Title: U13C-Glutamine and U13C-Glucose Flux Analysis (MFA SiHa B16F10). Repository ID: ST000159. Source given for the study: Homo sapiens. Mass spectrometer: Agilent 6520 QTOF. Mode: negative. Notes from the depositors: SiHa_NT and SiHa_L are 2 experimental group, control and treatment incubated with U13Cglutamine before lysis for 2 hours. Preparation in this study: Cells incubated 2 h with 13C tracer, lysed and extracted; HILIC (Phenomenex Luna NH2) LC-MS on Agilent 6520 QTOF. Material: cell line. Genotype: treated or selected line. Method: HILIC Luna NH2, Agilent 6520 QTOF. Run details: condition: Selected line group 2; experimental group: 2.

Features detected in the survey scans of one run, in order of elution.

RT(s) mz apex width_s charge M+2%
1514 177.040 1.7e3 72 - -
1516 330.895 1.1e3 17 - -
1517 408.828 1.3e3 8 - -
1518 392.850 2.0e3 207 - -
1518 434.835 1.1e3 15 - -
1519 210.917 2.9e3 71 - -
1519 374.855 2.3e3 34 - -
1519 559.809 1.7e3 145 - -
1519 698.761 1.6e3 195 - -
1521 804.761 1.3e3 9 - -
1522 516.814 2.1e3 5 - -
1522 254.956 1.3e3 28 - -
1522 648.812 1.2e3 14 - -
1523 320.884 1.3e3 12 - -
1523 632.791 1.1e3 112 - -
1524 348.859 1.4e3 74 - -
1524 837.750 1.0e3 18 - -
1526 433.833 1.1e3 67 - -
1527 276.926 1.7e3 11 - -
1527 175.957 1.6e3 82 - -
1527 296.885 1.2e3 16 - -
1528 708.775 1.8e3 245 - -
1528 673.764 1.2e3 30 - -
1529 452.819 2.1e3 135 - -
1531 330.898 1.3e3 9 - -
1531 355.857 1.3e3 53 - -
1531 659.789 1.2e3 128 - -
1532 374.851 2.4e3 17 - -
1532 317.895 2.0e3 8 - -
1532 195.035 1.1e3 19 - -
1533 735.769 1.9e3 317 - -
1533 434.837 1.2e3 18 - -
1535 654.750 1.5e3 38 - -
1535 320.885 1.5e3 10 - -
1536 690.762 1.7e3 183 1 -
1536 390.965 1.6e3 84 - -
1536 270.933 1.1e3 6 - -
1537 276.880 2.7e3 197 - -
1537 176.934 2.0e3 19 - -
1538 672.753 2.2e3 206 - -
1539 390.961 1.7e3 7 - -
1539 285.096 1.7e3 58 - -
1540 317.892 2.1e3 67 - -
1541 168.964 1.8e3 45 - -
1542 350.914 1.3e3 57 - -
1542 177.038 1.3e3 16 - -
1542 611.790 1.1e3 141 - -
1543 374.849 2.2e3 9 - -
1544 628.745 1.5e3 139 - -
1544 254.954 1.3e3 23 - -
1544 264.008 1.2e3 25 - -
1545 272.883 1.5e3 66 - -
1545 358.880 1.5e3 74 - -
1545 313.899 1.4e3 130 - -
1545 493.801 1.2e3 119 - -
1545 308.081 1.1e3 18 - -
1547 296.886 1.2e3 12 - -
1548 275.107 1.5e3 52 - -
1548 408.825 1.4e3 23 - -
1549 408.828 1.4e3 34 - -
1549 177.040 1.2e3 8 - -
1549 390.813 1.2e3 14 - -
1550 516.798 2.2e3 7 - -
1550 698.758 1.5e3 83 - -
1550 674.789 1.4e3 10 - -
1550 270.935 1.2e3 18 - -
1554 276.926 1.3e3 14 - -
1555 177.043 1.2e3 7 - -
1555 286.911 1.1e3 25 - -
1556 598.819 1.6e3 77 - -
1556 459.830 1.6e3 70 - -
1556 208.072 1.4e3 42 - -
1556 544.850 1.0e3 11 - -
1557 295.890 2.4e3 241 - -
1557 742.757 1.3e3 69 - -
1557 208.938 1.2e3 9 - -
1557 813.748 1.1e3 182 - -
1558 709.774 1.2e3 88 - -
1559 595.790 3.2e3 84 - -
1559 177.038 1.2e3 10 - -
1561 631.793 1.3e3 175 - -
1561 555.815 1.2e3 78 - -
1563 270.937 1.1e3 11 - -
1564 554.817 3.0e3 338 - -
1564 330.898 1.2e3 34 - -
1565 512.787 1.5e3 10 - -
1566 717.761 1.3e3 93 - -
1567 561.811 1.6e3 46 - -
1567 598.819 1.6e3 48 - -
1567 296.885 1.3e3 20 - -
1567 177.041 1.2e3 20 - -
1567 648.809 1.2e3 73 - -
1569 198.955 1.1e3 22 - -
1570 276.880 2.9e3 45 - -
1571 296.882 1.4e3 11 - -
1572 674.785 1.6e3 94 1 -
1572 726.786 1.5e3 75 - -
1572 865.737 1.2e3 122 - -
1572 664.781 1.1e3 39 - -
1573 597.815 1.8e3 60 - -
1573 235.922 1.2e3 42 - -
1573 434.835 1.1e3 10 - -
1573 604.813 1.1e3 41 - -
1574 837.745 1.3e3 102 - -
1574 611.789 1.2e3 66 - -
1575 210.915 2.1e3 7 - -
1575 265.003 1.0e3 9 - -
1576 516.803 2.4e3 9 - -
1576 654.752 1.5e3 40 - -
1577 537.807 2.7e3 157 - -
1577 613.786 2.3e3 178 - -
1578 733.768 1.6e3 27 - -
1578 208.070 1.3e3 5 - -
1578 562.826 1.1e3 16 - -
1580 593.779 1.9e3 223 - -
1580 192.902 1.4e3 16 - -
1580 512.796 1.1e3 9 - -
1581 812.748 1.6e3 91 - -
1581 521.847 1.4e3 28 - -
1581 320.883 1.1e3 7 - -
1582 208.073 1.5e3 5 - -
1582 701.800 1.2e3 24 - -
1583 254.956 1.3e3 42 - -
1584 176.937 1.8e3 17 - -
1584 296.886 1.6e3 20 - -
1584 736.768 1.5e3 295 - -
1584 621.825 1.4e3 51 - -
1584 576.818 1.2e3 26 - -
1585 319.889 1.8e3 73 - -
1585 276.929 1.4e3 10 - -
1585 632.791 1.2e3 66 1 -
1586 254.907 3.3e3 136 - -
1586 276.883 2.6e3 8 - -
1586 811.748 1.1e3 19 - -
1587 379.909 1.9e3 107 - -
1587 742.759 1.2e3 21 1 -
1588 208.070 1.3e3 6 - -
1589 235.921 1.4e3 17 - -
1589 208.935 1.1e3 160 - -
1589 562.820 1.1e3 26 - -
1590 551.809 2.7e3 65 - -
1590 614.785 1.9e3 115 - -
1591 561.810 1.3e3 23 - -
1591 272.888 1.1e3 8 - -
1592 715.760 1.1e3 64 - -
1593 786.758 1.6e3 272 - -
1594 235.924 1.5e3 66 - -
1594 362.898 1.1e3 75 - -
1594 521.846 1.0e3 17 - -
1595 778.773 1.2e3 38 - -
1595 673.766 1.2e3 15 - -
1595 512.797 1.2e3 24 - -
1596 630.792 2.4e3 108 - -
1596 710.770 1.1e3 63 - -
1597 916.721 1.1e3 119 - -
1598 434.828 1.1e3 17 - -
1598 348.862 1.0e3 17 - -
1599 597.817 1.6e3 6 - -
1599 957.976 1.5e3 14 - -
1599 265.005 1.0e3 20 - -
1600 276.880 2.6e3 21 - -
1600 508.812 1.6e3 189 - -
1600 538.806 1.6e3 116 - -
1600 392.855 1.5e3 11 - -
1600 334.145 1.0e3 84 - -
1601 276.924 1.4e3 7 - -
1601 355.858 1.4e3 97 - -
1603 673.760 1.2e3 13 - -
1604 628.745 2.0e3 54 - -
1604 317.895 1.5e3 10 - -
1604 654.747 1.3e3 17 - -
1605 295.890 2.9e3 71 - -
1605 313.901 1.3e3 72 - -
1606 492.801 2.9e3 241 - -
1606 340.893 1.2e3 16 - -
1606 733.763 1.2e3 5 - -
1606 198.953 1.1e3 24 - -
1607 192.072 1.3e3 8 - -
1607 674.775 1.0e3 7 - -
1608 175.957 1.9e3 57 - -
1608 374.856 1.9e3 32 - -
1609 516.801 1.5e3 8 - -
1609 256.961 1.1e3 28 - -
1610 491.802 3.3e3 173 - -
1610 390.965 2.1e3 151 - -
1610 402.196 1.3e3 16 - -
1611 330.847 1.4e3 15 - -
1611 176.942 1.1e3 14 - -
1613 345.014 2.1e3 111 - -
1613 475.298 1.6e3 14 - -
1613 682.360 1.1e3 10 - -
1613 313.988 1.0e3 24 - -
1614 623.364 1.3e3 13 - -
1614 474.280 1.2e3 19 - -
1615 373.866 2.0e3 113 - -
1615 157.124 1.4e3 23 - -
1616 476.298 1.4e3 22 - -
1616 755.424 1.1e3 20 - -
1616 625.351 1.0e3 8 - -
1617 404.229 1.3e3 10 - -
